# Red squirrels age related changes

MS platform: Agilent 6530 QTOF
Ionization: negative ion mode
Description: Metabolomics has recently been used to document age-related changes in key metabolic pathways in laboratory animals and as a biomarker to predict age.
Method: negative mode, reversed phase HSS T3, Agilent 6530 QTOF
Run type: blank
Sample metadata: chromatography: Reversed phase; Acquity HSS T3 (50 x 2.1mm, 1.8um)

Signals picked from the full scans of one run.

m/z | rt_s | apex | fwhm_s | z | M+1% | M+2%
146.938 | 10 | 1.3e3 | 4 | - | - | -
146.940 | 27 | 1.6e3 | 15 | - | - | -
164.927 | 29 | 8.6e3 | 3 | - | - | -
148.949 | 29 | 5.2e3 | 4 | - | - | -
242.943 | 29 | 4.5e3 | 2 | - | - | -
166.924 | 29 | 3.3e3 | 2 | - | - | -
150.946 | 29 | 2.2e3 | 4 | - | - | -
215.869 | 29 | 2.1e3 | 2 | - | - | -
217.866 | 29 | 1.5e3 | 3 | - | - | -
170.870 | 29 | 1.4e3 | 2 | - | - | -
408.870 | 29 | 6.5e3 | 3 | 1 | 22 | 38
392.892 | 30 | 7.4e3 | 3 | 1 | 27 | -
522.852 | 30 | 6.1e3 | 3 | - | - | -
538.831 | 30 | 3.9e3 | 3 | - | - | -
694.791 | 30 | 3.9e3 | 3 | - | - | -
652.813 | 30 | 3.8e3 | 3 | - | - | -
524.850 | 30 | 2.4e3 | 5 | - | - | -
438.866 | 30 | 2.4e3 | 3 | - | - | -
668.795 | 30 | 2.4e3 | 2 | - | - | -
808.770 | 30 | 8.0e3 | 3 | 1 | 30 | -
130.967 | 30 | 7.1e3 | 5 | - | - | -
506.875 | 30 | 4.9e3 | 3 | 1 | 34 | -
922.751 | 30 | 4.1e3 | 2 | 1 | 55 | -
422.889 | 30 | 4.0e3 | 3 | - | - | -
552.845 | 30 | 3.2e3 | 3 | - | - | -
670.820 | 30 | 2.7e3 | 2 | 2 | 55 | -
178.949 | 30 | 2.7e3 | 4 | - | - | -
824.756 | 30 | 2.5e3 | 3 | - | - | -
766.795 | 30 | 2.4e3 | 3 | - | - | -
605.850 | 30 | 1.9e3 | 3 | - | - | -
793.297 | 30 | 1.9e3 | 2 | - | - | -
782.784 | 30 | 1.9e3 | 2 | - | - | -
666.828 | 30 | 1.8e3 | 2 | - | - | -
849.785 | 30 | 1.8e3 | 2 | - | - | -
613.831 | 30 | 1.8e3 | 3 | - | - | -
663.334 | 30 | 1.8e3 | 2 | - | - | -
914.759 | 30 | 1.7e3 | 2 | 2 | 96 | -
266.927 | 30 | 1.7e3 | 3 | - | - | -
794.291 | 30 | 1.4e3 | 2 | - | - | -
707.826 | 30 | 1.4e3 | 3 | - | - | -
995.741 | 30 | 1.3e3 | 2 | - | - | -
776.813 | 31 | 8.3e3 | 3 | 1 | 73 | 75
388.939 | 31 | 7.8e3 | 3 | 1 | 33 | 20
646.855 | 31 | 5.2e3 | 3 | - | - | -
634.841 | 31 | 5.1e3 | 3 | 1 | 43 | 90
618.859 | 31 | 4.9e3 | 4 | 1 | 47 | -
406.912 | 31 | 4.8e3 | 3 | 1 | 22 | -
906.772 | 31 | 4.6e3 | 2 | 1 | 86 | 75
648.853 | 31 | 4.0e3 | 3 | - | - | -
762.829 | 31 | 3.8e3 | 3 | - | - | -
292.931 | 31 | 3.7e3 | 3 | - | - | -
647.856 | 31 | 3.7e3 | 3 | - | - | -
761.833 | 31 | 3.5e3 | 3 | - | - | -
892.786 | 31 | 3.4e3 | 2 | - | - | -
760.834 | 31 | 3.3e3 | 5 | - | - | -
536.868 | 31 | 3.2e3 | 3 | - | - | -
308.907 | 31 | 3.2e3 | 4 | - | - | -
719.825 | 31 | 2.9e3 | 2 | 2 | 73 | -
780.801 | 31 | 2.8e3 | 2 | - | - | -
246.960 | 31 | 2.8e3 | 4 | - | - | -
891.792 | 31 | 2.8e3 | 3 | - | - | -
785.800 | 31 | 2.8e3 | 2 | 1 | 68 | -
735.807 | 31 | 2.7e3 | 2 | - | - | -
763.824 | 31 | 2.7e3 | 3 | - | - | -
834.801 | 31 | 2.7e3 | 2 | 1 | 81 | -
376.914 | 31 | 2.4e3 | 4 | - | - | -
728.313 | 31 | 2.4e3 | 2 | 2 | 97 | -
748.818 | 31 | 2.2e3 | 3 | 1 | 62 | 96
778.311 | 31 | 2.1e3 | 2 | - | - | -
842.292 | 31 | 2.1e3 | 2 | - | - | -
843.293 | 31 | 2.1e3 | 3 | - | - | -
777.311 | 31 | 2.1e3 | 2 | - | - | -
877.797 | 31 | 2.0e3 | 2 | - | - | -
713.831 | 31 | 2.0e3 | 2 | - | - | -
833.803 | 31 | 1.9e3 | 2 | - | - | -
980.748 | 31 | 1.9e3 | 2 | - | - | -
974.754 | 31 | 1.9e3 | 2 | - | - | -
501.921 | 31 | 1.8e3 | 2 | - | - | -
965.760 | 31 | 1.7e3 | 2 | - | - | -
837.787 | 31 | 1.7e3 | 3 | - | - | -
851.782 | 31 | 1.7e3 | 2 | - | - | -
827.308 | 31 | 1.7e3 | 2 | - | - | -
957.769 | 31 | 1.6e3 | 2 | - | - | -
771.814 | 31 | 1.6e3 | 2 | 2 | 77 | -
973.747 | 31 | 1.6e3 | 2 | - | - | -
836.299 | 31 | 1.6e3 | 2 | - | - | -
902.765 | 31 | 1.5e3 | 2 | - | - | -
895.774 | 31 | 1.5e3 | 2 | - | - | -
941.772 | 31 | 1.4e3 | 3 | - | - | -
705.828 | 31 | 1.4e3 | 3 | - | - | -
387.941 | 31 | 7.8e3 | 3 | - | - | -
500.918 | 31 | 3.2e3 | 4 | - | - | -
878.789 | 31 | 2.3e3 | 3 | 1 | 64 | -
631.879 | 31 | 1.6e3 | 4 | - | - | -
745.847 | 31 | 1.4e3 | 3 | - | - | -
275.105 | 31 | 1.4e3 | 3 | - | - | -
71.000 | 31 | 1.3e3 | 4 | - | - | -
276.956 | 32 | 4.5e3 | 3 | - | - | -
732.827 | 32 | 2.7e3 | 5 | - | - | -
754.824 | 32 | 2.2e3 | 5 | - | - | -
116.987 | 32 | 1.7e3 | 4 | - | - | -
161.041 | 32 | 1.6e3 | 5 | - | - | -
690.843 | 32 | 8.6e3 | 2 | - | - | -
638.834 | 32 | 6.9e3 | 2 | - | - | -
706.824 | 32 | 5.0e3 | 2 | - | - | -
752.816 | 32 | 4.1e3 | 3 | 1 | 39 | -
820.806 | 32 | 3.8e3 | 3 | - | - | -
624.860 | 32 | 3.7e3 | 2 | - | - | -
692.848 | 32 | 3.1e3 | 2 | - | - | -
115.989 | 32 | 2.2e3 | 4 | - | - | -
716.836 | 32 | 1.5e3 | 4 | - | - | -
712.837 | 33 | 8.1e3 | 2 | - | - | -
780.824 | 33 | 7.1e3 | 2 | - | - | -
848.812 | 33 | 4.8e3 | 2 | - | - | -
864.799 | 33 | 3.1e3 | 4 | - | - | -
630.875 | 33 | 3.1e3 | 4 | - | - | -
962.792 | 33 | 2.7e3 | 2 | 1 | 49 | -
592.841 | 33 | 2.4e3 | 3 | - | - | -
744.843 | 33 | 2.1e3 | 3 | - | - | -
978.782 | 33 | 2.0e3 | 3 | - | - | -
734.829 | 33 | 6.8e3 | 2 | - | - | -
802.820 | 33 | 6.4e3 | 2 | - | - | -
462.879 | 33 | 5.8e3 | 2 | - | - | -
870.805 | 33 | 5.2e3 | 2 | - | - | -
394.891 | 33 | 4.9e3 | 3 | - | - | -
954.788 | 33 | 2.3e3 | 2 | - | - | -
912.799 | 33 | 2.2e3 | 2 | - | - | -
917.804 | 33 | 1.9e3 | 2 | - | - | -
874.813 | 33 | 1.9e3 | 3 | - | - | -
128.959 | 34 | 5.3e3 | 3 | - | - | -
640.842 | 34 | 2.8e3 | 4 | - | - | -
955.965 | 34 | 1.3e3 | 3 | - | - | -
352.913 | 34 | 4.1e3 | 3 | - | - | -
199.070 | 35 | 6.9e3 | 2 | - | - | -
354.849 | 35 | 4.9e3 | 2 | - | - | -
356.846 | 35 | 4.1e3 | 3 | - | - | -
131.082 | 35 | 3.6e3 | 3 | - | - | -
222.049 | 36 | 6.0e3 | 2 | - | - | -
172.021 | 36 | 2.3e3 | 2 | - | - | -
191.994 | 36 | 2.0e3 | 2 | - | - | -
302.836 | 36 | 3.8e3 | 2 | - | - | -
276.832 | 37 | 9.2e3 | 3 | - | - | -
218.873 | 37 | 8.2e3 | 4 | - | - | -
220.871 | 37 | 6.9e3 | 4 | - | - | -
280.827 | 37 | 6.3e3 | 3 | - | - | -
294.803 | 37 | 5.3e3 | 2 | - | - | -
292.808 | 37 | 4.6e3 | 3 | - | - | -
160.915 | 37 | 4.3e3 | 4 | - | - | -
336.788 | 37 | 3.7e3 | 4 | - | - | -
296.801 | 37 | 2.8e3 | 3 | - | - | -
162.913 | 37 | 2.8e3 | 4 | - | - | -
338.786 | 37 | 2.6e3 | 3 | - | - | -
234.849 | 37 | 2.5e3 | 2 | - | - | -
856.636 | 37 | 2.1e3 | 4 | - | - | -
118.931 | 37 | 2.1e3 | 3 | - | - | -
420.751 | 37 | 2.1e3 | 3 | - | - | -
360.796 | 37 | 1.9e3 | 2 | - | - | -
348.815 | 37 | 1.9e3 | 2 | - | - | -
488.734 | 37 | 1.6e3 | 2 | - | - | -
244.878 | 37 | 1.6e3 | 2 | - | - | -
520.692 | 37 | 1.5e3 | 3 | - | - | -
480.705 | 37 | 1.5e3 | 3 | - | - | -
414.802 | 37 | 1.5e3 | 2 | - | - | -
396.744 | 37 | 1.4e3 | 3 | - | - | -
602.570 | 37 | 1.3e3 | 2 | - | - | -
364.789 | 37 | 1.3e3 | 2 | - | - | -
588.675 | 37 | 1.3e3 | 2 | - | - | -
143.035 | 37 | 5.1e3 | 3 | - | - | -
606.834 | 37 | 4.1e3 | 5 | - | - | -
722.749 | 37 | 3.5e3 | 4 | - | - | -
838.667 | 37 | 3.3e3 | 3 | - | - | -
59.015 | 37 | 3.3e3 | 3 | - | - | -
604.836 | 37 | 3.0e3 | 4 | - | - | -
782.704 | 37 | 3.0e3 | 4 | - | - | -
780.709 | 37 | 2.7e3 | 4 | - | - | -
334.791 | 37 | 2.4e3 | 3 | - | - | -
608.832 | 37 | 2.3e3 | 5 | - | - | -
680.765 | 37 | 2.2e3 | 4 | - | - | -
468.681 | 37 | 2.1e3 | 2 | - | - | -
798.677 | 37 | 2.1e3 | 4 | - | - | -
586.594 | 37 | 2.1e3 | 3 | - | - | -
738.713 | 37 | 2.0e3 | 4 | - | - | -
394.746 | 37 | 2.0e3 | 3 | - | - | -
470.676 | 37 | 2.0e3 | 3 | - | - | -
766.729 | 37 | 1.9e3 | 5 | - | - | -
800.671 | 37 | 1.8e3 | 3 | - | - | -
452.704 | 37 | 1.8e3 | 3 | - | - | -
412.720 | 37 | 1.7e3 | 3 | - | - | -
720.753 | 37 | 1.7e3 | 4 | - | - | -
454.699 | 37 | 1.7e3 | 3 | - | - | -
898.619 | 37 | 1.6e3 | 4 | - | - | -
844.656 | 37 | 1.6e3 | 3 | - | - | -
131.078 | 37 | 1.5e3 | 4 | - | - | -
564.848 | 37 | 1.4e3 | 5 | - | - | -
900.600 | 37 | 1.4e3 | 3 | - | - | -
624.807 | 37 | 1.4e3 | 4 | - | - | -
678.765 | 37 | 1.3e3 | 3 | - | - | -
212.840 | 38 | 7.3e3 | 3 | - | - | -
96.923 | 38 | 6.8e3 | 5 | - | - | -
203.021 | 38 | 5.3e3 | 4 | - | - | -
272.796 | 38 | 5.3e3 | 4 | - | - | -
530.904 | 38 | 4.4e3 | 6 | - | - | -
548.875 | 38 | 4.2e3 | 6 | - | - | -
532.902 | 38 | 4.0e3 | 5 | - | - | -
590.859 | 38 | 4.0e3 | 6 | - | - | -
546.878 | 38 | 3.6e3 | 7 | - | - | -
474.943 | 38 | 3.6e3 | 6 | - | - | -
664.790 | 38 | 3.3e3 | 5 | - | - | -
840.665 | 38 | 3.3e3 | 3 | - | - | -
588.862 | 38 | 3.3e3 | 5 | - | - | -
592.541 | 38 | 3.1e3 | 2 | - | - | -
524.895 | 38 | 2.9e3 | 4 | - | - | -
228.813 | 38 | 2.8e3 | 3 | - | - | -
558.594 | 38 | 2.7e3 | 2 | - | - | -
648.817 | 38 | 2.7e3 | 5 | - | - | -
526.894 | 38 | 2.6e3 | 4 | - | - | -
594.536 | 38 | 2.6e3 | 4 | - | - | -
534.583 | 38 | 2.5e3 | 2 | - | - | -
666.792 | 38 | 2.3e3 | 4 | - | - | -
646.820 | 38 | 2.1e3 | 4 | - | - | -
119.947 | 38 | 1.9e3 | 2 | - | - | -
822.691 | 38 | 1.8e3 | 4 | - | - | -
836.667 | 38 | 1.4e3 | 4 | - | - | -
328.758 | 38 | 7.4e3 | 3 | - | - | -
196.074 | 38 | 6.9e3 | 3 | - | - | -
282.778 | 38 | 6.8e3 | 4 | - | - | -
472.946 | 38 | 5.9e3 | 6 | - | - | -
342.733 | 38 | 5.8e3 | 3 | - | - | -
108.902 | 38 | 5.8e3 | 4 | - | - | -
110.899 | 38 | 5.6e3 | 3 | - | - | -
386.717 | 38 | 5.6e3 | 2 | - | - | -
460.649 | 38 | 5.5e3 | 2 | - | - | -
272.799 | 38 | 5.3e3 | 4 | - | - | -
384.719 | 38 | 5.2e3 | 2 | - | - | -
576.566 | 38 | 5.1e3 | 3 | - | - | -
324.763 | 38 | 5.0e3 | 4 | - | - | -
226.816 | 38 | 4.9e3 | 3 | - | - | -
204.007 | 38 | 4.9e3 | 4 | - | - | -
458.652 | 38 | 4.6e3 | 2 | - | - | -
400.693 | 38 | 4.6e3 | 3 | - | - | -
444.675 | 38 | 4.4e3 | 2 | - | - | -
442.677 | 38 | 4.4e3 | 2 | - | - | -
402.691 | 38 | 4.0e3 | 4 | - | - | -
210.065 | 38 | 3.9e3 | 3 | - | - | -
578.563 | 38 | 3.9e3 | 3 | - | - | -
224.819 | 38 | 3.6e3 | 3 | - | - | -
560.592 | 38 | 3.6e3 | 3 | - | - | -
502.634 | 38 | 3.5e3 | 2 | - | - | -
225.986 | 38 | 3.4e3 | 4 | - | - | -
462.647 | 38 | 3.4e3 | 2 | - | - | -
520.606 | 38 | 3.3e3 | 2 | - | - | -
340.737 | 38 | 3.2e3 | 2 | - | - | -
446.673 | 38 | 3.0e3 | 2 | - | - | -
288.771 | 38 | 3.0e3 | 3 | - | - | -
516.610 | 38 | 3.0e3 | 2 | - | - | -
562.589 | 38 | 3.0e3 | 2 | - | - | -
500.635 | 38 | 2.8e3 | 2 | - | - | -
388.718 | 38 | 2.8e3 | 2 | - | - | -
476.623 | 38 | 2.6e3 | 2 | - | - | -
580.562 | 38 | 2.6e3 | 2 | - | - | -
300.750 | 38 | 2.5e3 | 3 | - | - | -
181.966 | 38 | 2.5e3 | 4 | - | - | -
404.690 | 38 | 2.3e3 | 2 | - | - | -
508.920 | 38 | 2.3e3 | 4 | - | - | -
382.722 | 38 | 2.1e3 | 2 | - | - | -
283.946 | 38 | 2.0e3 | 3 | - | - | -
418.664 | 38 | 1.9e3 | 2 | - | - | -
302.747 | 38 | 1.8e3 | 3 | - | - | -
416.667 | 38 | 1.6e3 | 2 | - | - | -
592.867 | 38 | 1.6e3 | 4 | - | - | -
534.908 | 38 | 1.6e3 | 5 | - | - | -
682.768 | 38 | 1.4e3 | 4 | - | - | -
366.109 | 39 | 5.4e3 | 3 | - | - | -
166.860 | 39 | 4.1e3 | 3 | - | - | -
154.925 | 39 | 4.0e3 | 2 | - | - | -
245.044 | 39 | 3.2e3 | 2 | - | - | -
78.920 | 39 | 2.6e3 | 3 | - | - | -
350.030 | 39 | 2.4e3 | 2 | - | - | -
510.919 | 39 | 2.4e3 | 4 | - | - | -
416.986 | 39 | 2.1e3 | 5 | - | - | -
254.033 | 39 | 2.0e3 | 2 | - | - | -
189.034 | 39 | 1.8e3 | 3 | - | - | -
662.797 | 39 | 1.6e3 | 5 | - | - | -
484.910 | 39 | 1.3e3 | 3 | - | - | -
408.979 | 39 | 9.1e3 | 4 | - | - | -
450.964 | 39 | 7.3e3 | 4 | 1 | 14 | 73
414.987 | 39 | 6.6e3 | 5 | - | - | -
466.938 | 39 | 5.4e3 | 5 | 1 | 42 | 71
172.831 | 39 | 5.4e3 | 2 | - | - | -
157.031 | 39 | 5.1e3 | 3 | - | - | -
322.082 | 39 | 4.5e3 | 3 | - | - | -
96.969 | 39 | 2.9e3 | 3 | - | - | -
430.961 | 39 | 2.8e3 | 6 | - | - | -
490.917 | 39 | 2.6e3 | 6 | - | - | -
132.946 | 39 | 2.4e3 | 3 | - | - | -
88.041 | 39 | 2.3e3 | 2 | - | - | -
810.978 | 39 | 1.5e3 | 3 | - | - | -
482.909 | 39 | 1.3e3 | 5 | - | - | -
693.080 | 40 | 9.1e3 | 2 | 1 | 26 | -
371.024 | 40 | 7.2e3 | 3 | - | - | -
130.062 | 40 | 6.7e3 | 2 | - | - | -
377.084 | 40 | 6.2e3 | 2 | - | - | -
709.053 | 40 | 6.1e3 | 2 | 1 | 25 | -
715.061 | 40 | 5.4e3 | 3 | - | - | -
731.036 | 40 | 4.6e3 | 3 | - | - | -
373.011 | 40 | 4.5e3 | 3 | - | - | -
308.098 | 40 | 3.5e3 | 2 | - | - | -
386.995 | 40 | 3.4e3 | 4 | - | - | -
753.019 | 40 | 3.4e3 | 3 | - | - | -
737.046 | 40 | 3.3e3 | 4 | - | - | -
401.952 | 40 | 2.6e3 | 2 | - | - | -
179.175 | 40 | 1.7e3 | 2 | - | - | -
687.071 | 40 | 7.4e3 | 2 | - | - | -
161.010 | 40 | 6.5e3 | 3 | - | - | -
132.031 | 40 | 4.8e3 | 2 | - | - | -
354.994 | 40 | 3.7e3 | 2 | - | - | -
672.099 | 40 | 3.6e3 | 2 | - | - | -
341.999 | 40 | 2.7e3 | 2 | - | - | -
99.010 | 40 | 2.2e3 | 2 | - | - | -
703.049 | 40 | 2.2e3 | 3 | - | - | -
818.137 | 41 | 2.5e3 | 3 | - | - | -
840.116 | 41 | 1.3e3 | 3 | - | - | -
773.165 | 41 | 2.7e3 | 4 | 1 | 28 | -
855.091 | 41 | 2.2e3 | 4 | 1 | 48 | -
861.100 | 41 | 2.0e3 | 3 | 1 | 57 | -
877.076 | 41 | 1.6e3 | 3 | - | - | -
687.045 | 42 | 6.5e3 | 2 | - | - | -
985.167 | 42 | 6.0e3 | 4 | 1 | 39 | -
796.148 | 42 | 5.1e3 | 4 | - | - | -
651.090 | 42 | 2.5e3 | 3 | - | - | -
979.163 | 42 | 6.7e3 | 5 | 1 | 38 | 37
747.072 | 42 | 3.4e3 | 5 | 1 | 24 | -
982.991 | 42 | 2.0e3 | 24 | - | - | -
763.044 | 42 | 1.6e3 | 2 | - | - | -
841.134 | 43 | 7.2e3 | 2 | 1 | 29 | -
995.130 | 43 | 2.5e3 | 14 | 1 | 45 | -
863.119 | 43 | 2.2e3 | 4 | - | - | -
819.152 | 44 | 7.7e3 | 2 | 1 | 33 | -
741.066 | 44 | 3.8e3 | 3 | - | - | -
835.130 | 44 | 2.3e3 | 2 | - | - | -
973.147 | 45 | 7.6e3 | 10 | 1 | 41 | -
639.109 | 45 | 1.8e3 | 7 | - | - | -
552.115 | 45 | 6.7e3 | 3 | 1 | 24 | 8
623.131 | 45 | 4.5e3 | 5 | - | - | -
260.025 | 45 | 3.7e3 | 3 | - | - | -
608.162 | 45 | 3.4e3 | 5 | - | - | -
983.124 | 45 | 2.9e3 | 10 | 1 | 51 | -
273.074 | 45 | 2.7e3 | 5 | - | - | -
116.072 | 45 | 2.5e3 | 4 | - | - | -
233.032 | 45 | 2.4e3 | 6 | - | - | -
461.114 | 45 | 1.9e3 | 5 | - | - | -
477.077 | 45 | 1.9e3 | 5 | - | - | -
279.040 | 45 | 1.8e3 | 3 | - | - | -
951.165 | 46 | 8.2e3 | 8 | 1 | 40 | 21
913.210 | 46 | 2.4e3 | 9 | 1 | 48 | 18
985.143 | 46 | 1.8e3 | 4 | - | - | -
147.031 | 46 | 5.4e3 | 3 | - | - | -
959.173 | 46 | 5.0e3 | 10 | - | - | -
950.157 | 46 | 3.6e3 | 9 | - | - | -
379.070 | 46 | 2.6e3 | 3 | - | - | -
981.144 | 46 | 2.1e3 | 7 | 1 | 55 | -
989.117 | 46 | 2.0e3 | 9 | - | - | -
961.159 | 46 | 1.9e3 | 8 | 1 | 60 | -
673.051 | 46 | 1.9e3 | 6 | - | - | -
972.140 | 47 | 5.4e3 | 11 | - | - | -
352.998 | 47 | 4.0e3 | 5 | - | - | -
293.241 | 47 | 1.9e3 | 5 | - | - | -
938.207 | 47 | 1.5e3 | 6 | - | - | -
636.087 | 47 | 1.4e3 | 5 | - | - | -
645.093 | 47 | 6.5e3 | 5 | 1 | 32 | 49
669.049 | 47 | 4.7e3 | 5 | 1 | 56 | -
254.983 | 47 | 3.6e3 | 5 | - | - | -
112.938 | 47 | 2.7e3 | 5 | - | - | -
354.995 | 47 | 2.5e3 | 5 | 1 | 32 | -
988.116 | 47 | 1.7e3 | 12 | - | - | -
148.043 | 47 | 1.5e3 | 5 | - | - | -
660.083 | 47 | 1.3e3 | 5 | 1 | 44 | -
225.065 | 47 | 1.3e3 | 4 | - | - | -
458.108 | 48 | 1.4e3 | 5 | - | - | -
644.111 | 48 | 3.4e3 | 5 | - | - | -
346.008 | 49 | 2.0e3 | 2 | - | - | -
85.031 | 49 | 7.5e3 | 3 | - | - | -
130.025 | 49 | 3.2e3 | 3 | - | - | -
115.005 | 49 | 2.3e3 | 3 | - | - | -
166.016 | 49 | 1.8e3 | 4 | - | - | -
118.996 | 51 | 5.8e3 | 5 | - | - | -
104.982 | 51 | 2.3e3 | 2 | - | - | -
666.070 | 51 | 1.5e3 | 4 | - | - | -
670.028 | 51 | 1.5e3 | 4 | - | - | -
333.052 | 51 | 1.4e3 | 2 | - | - | -
461.080 | 51 | 1.4e3 | 4 | - | - | -
352.961 | 51 | 2.7e3 | 4 | - | - | -
687.050 | 51 | 2.2e3 | 3 | - | - | -
681.035 | 51 | 2.1e3 | 4 | - | - | -
125.969 | 51 | 1.7e3 | 4 | - | - | -
306.894 | 51 | 1.6e3 | 4 | - | - | -
69.002 | 52 | 4.7e3 | 3 | - | - | -
795.149 | 52 | 4.5e3 | 3 | - | - | -
486.036 | 52 | 3.7e3 | 4 | 1 | 31 | -
464.051 | 52 | 3.0e3 | 4 | - | - | -
